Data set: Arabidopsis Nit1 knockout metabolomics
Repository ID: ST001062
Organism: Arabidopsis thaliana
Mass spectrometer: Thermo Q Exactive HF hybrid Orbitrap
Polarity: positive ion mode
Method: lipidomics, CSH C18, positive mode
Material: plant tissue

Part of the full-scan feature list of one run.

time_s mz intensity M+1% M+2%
309 717.4521 1.7e6 - -
309 721.8250 8.2e5 - -
309 711.2811 7.0e5 - -
309 716.8771 6.7e5 - -
309 717.4667 1.4e6 - -
309 554.5154 1.3e6 54 -
309 740.5501 6.1e5 - -
309 565.5199 6.0e5 - -
309 196.3936 2.9e6 - -
309 196.3995 1.8e6 - -
309 784.9926 5.4e5 - -
310 923.5171 1.4e6 71 -
310 895.5220 9.6e5 67 21
310 304.2132 8.1e5 - -
310 812.1458 7.4e5 - -
310 184.0735 6.9e5 - -
310 758.4055 6.6e5 - -
310 922.6423 5.7e5 - -
310 196.6499 4.8e5 - -
311 840.5871 1.8e6 59 -
311 806.5679 3.8e6 46 9
311 619.5305 3.1e6 41 -
311 335.2583 9.2e5 - -
311 240.1616 3.4e5 - -
312 813.6108 1.3e6 - -
312 392.7785 3.8e5 - -
312 814.5602 2.5e6 51 18
312 764.5225 2.2e6 42 -
312 556.5307 1.9e6 52 -
312 756.5550 1.5e6 40 -
312 643.5307 9.7e5 41 -
312 601.5193 7.8e5 42 -
312 341.3055 7.0e5 - -
312 185.6313 6.6e5 - -
312 765.6186 5.4e5 64 -
312 826.5963 4.8e5 - -
312 185.6365 4.6e5 - -
312 827.5647 3.5e6 48 14
312 445.3680 3.4e6 37 -
312 644.5617 1.1e6 - -
312 580.4938 9.3e5 27 -
312 801.5495 8.4e5 66 -
312 436.3426 5.8e5 - -
312 165.0913 5.7e5 - -
312 478.3896 5.7e5 - -
312 941.5414 5.5e5 - -
312 778.5967 4.3e5 - -
312 191.0705 4.3e5 - -
312 892.6510 3.4e5 - -
313 991.6349 4.7e5 - -
313 214.1019 1.2e6 - -
313 159.0305 9.5e5 - -
314 480.5506 1.3e6 40 -
314 986.6791 8.4e5 61 -
314 922.5686 5.0e5 - -
314 585.4307 3.9e5 - -
314 194.1211 3.2e5 - -
314 836.6364 6.2e5 56 -
314 579.5270 4.9e5 - -
314 1008.6458 4.5e5 - -
315 907.4385 9.6e5 - -
315 214.0742 4.5e5 - -
316 1009.6481 3.9e5 - -
317 226.8766 2.7e6 37 -
317 771.5162 2.0e6 57 -
317 227.1271 2.0e6 17 -
317 226.8838 1.7e6 36 -
317 749.5344 1.6e6 41 -
317 227.1344 1.3e6 - -
317 994.6283 1.3e6 75 55
317 965.6141 5.5e5 - -
317 209.0811 4.9e5 - -
317 629.2255 4.4e5 - -
317 191.0705 4.3e5 - -
317 908.0343 3.2e5 - -
317 885.5542 3.7e6 62 -
317 953.6166 3.1e6 66 22
317 948.6621 2.0e6 73 16
317 921.5040 1.2e6 87 45
317 826.5948 7.7e5 22 -
317 887.4953 7.4e5 - -
317 281.1654 7.2e5 - -
317 714.5073 6.4e5 - -
317 792.5628 6.3e5 79 -
317 575.5046 4.3e5 - -
317 193.1430 4.3e5 - -
317 766.6225 4.2e5 - -
317 905.5057 3.9e5 - -
317 552.4307 3.8e5 - -
318 800.6551 6.8e5 - -
318 392.7784 2.4e6 49 -
318 704.5232 2.0e6 45 -
318 794.5683 6.9e5 - -
319 580.4942 3.7e6 45 11
319 758.5698 3.0e6 39 -
319 131.1625 1.4e6 - -
319 812.6176 1.2e6 51 -
319 888.5047 1.2e6 - -
319 156.1133 9.8e5 - -
319 765.6175 9.2e5 - -
319 585.4506 8.5e5 55 -
319 814.5597 8.3e5 - -
319 187.0619 8.1e5 - -
319 746.5786 7.3e5 56 -
319 690.5086 6.8e5 39 -
319 797.5193 5.9e5 - -
319 780.5536 4.9e5 65 -
319 738.5076 4.2e5 - -
319 740.5230 4.2e5 - -
319 756.5544 2.1e6 53 -
319 887.5675 2.1e6 47 14
319 185.6313 1.6e6 - -
319 611.4649 1.5e6 34 -
319 888.6302 1.3e6 48 -
319 751.5335 1.2e6 48 -
319 185.6367 1.0e6 - -
319 601.5190 1.0e6 38 -
319 903.5653 1.0e6 82 -
319 769.4894 8.8e5 43 -
319 583.4155 8.1e5 45 14
319 185.8821 6.8e5 - -
319 801.6589 4.6e5 - -
319 185.8874 4.4e5 - -
319 747.6089 4.4e5 67 -
320 214.0743 6.7e5 - -
320 324.2173 3.3e6 21 -
320 911.4895 6.8e5 89 64
320 745.5935 5.0e5 - -
320 605.5506 4.9e5 51 -
320 867.5420 4.2e5 60 -
320 605.5156 3.9e5 - -
320 933.5754 3.9e5 - -
321 786.6009 2.1e6 43 -
321 236.1679 1.8e6 - -
321 786.5040 9.1e5 41 -
321 209.0811 5.8e5 - -
321 191.0706 5.8e5 - -
321 820.5838 5.7e5 36 -
321 551.4260 5.2e5 - -
321 188.0550 4.5e5 - -
321 812.5801 4.3e5 75 -
321 440.4469 4.0e5 - -
321 195.1576 3.8e5 - -
321 445.3682 9.2e5 28 -
321 214.1056 5.2e5 - -
322 406.7941 5.6e5 58 -
322 214.0710 3.8e5 - -
322 436.3426 8.2e5 34 -
322 551.5044 4.7e5 36 -
322 951.5999 4.3e5 65 -
323 301.1413 3.6e6 15 -
323 413.2668 8.7e5 31 -
323 484.4519 5.1e5 38 -
323 567.4206 1.6e6 38 -
323 740.5476 1.1e6 45 -
324 815.5658 2.2e6 67 17
324 522.5981 1.9e6 36 8
324 653.4551 1.6e6 40 5
324 659.5370 9.0e5 - -
324 131.1625 1.6e6 - -
324 810.6090 1.5e6 52 -
324 538.5202 3.9e5 - -
324 597.4885 3.8e5 - -
324 214.0330 3.6e5 - -
324 158.3793 3.1e5 - -
325 615.4993 2.6e6 50 -
325 788.6260 1.5e6 - -
325 335.2585 5.9e5 - -
325 783.0699 3.2e5 - -
325 214.1021 1.3e6 - -
326 216.0949 1.3e6 - -
326 784.5453 2.3e6 59 -
326 184.0736 1.5e6 - -
326 772.0777 8.5e5 - -
326 931.5598 6.7e5 - -
327 190.3937 3.7e6 - -
327 190.3993 2.5e6 - -
327 595.5291 1.2e6 - -
327 760.9750 6.6e5 - -
327 190.6498 6.3e5 - -
327 814.6420 7.9e5 71 -
328 577.5200 3.9e6 38 -
328 756.5546 1.8e6 52 -
328 773.5318 1.7e6 36 12
328 193.1449 1.6e6 - -
328 193.1505 1.0e6 - -
328 411.3624 9.7e5 - -
328 755.5684 9.0e5 - -
328 793.5229 8.9e5 61 -
328 610.5404 8.1e5 - -
328 508.5459 8.0e5 - -
328 193.3960 7.6e5 - -
328 234.1615 6.7e5 - -
328 964.6934 6.0e5 - -
328 258.0979 5.9e5 - -
328 263.2372 5.7e5 - -
328 193.4010 5.4e5 - -
328 596.5340 3.7e5 - -
328 144.8813 3.6e5 - -
330 216.0960 7.2e5 - -
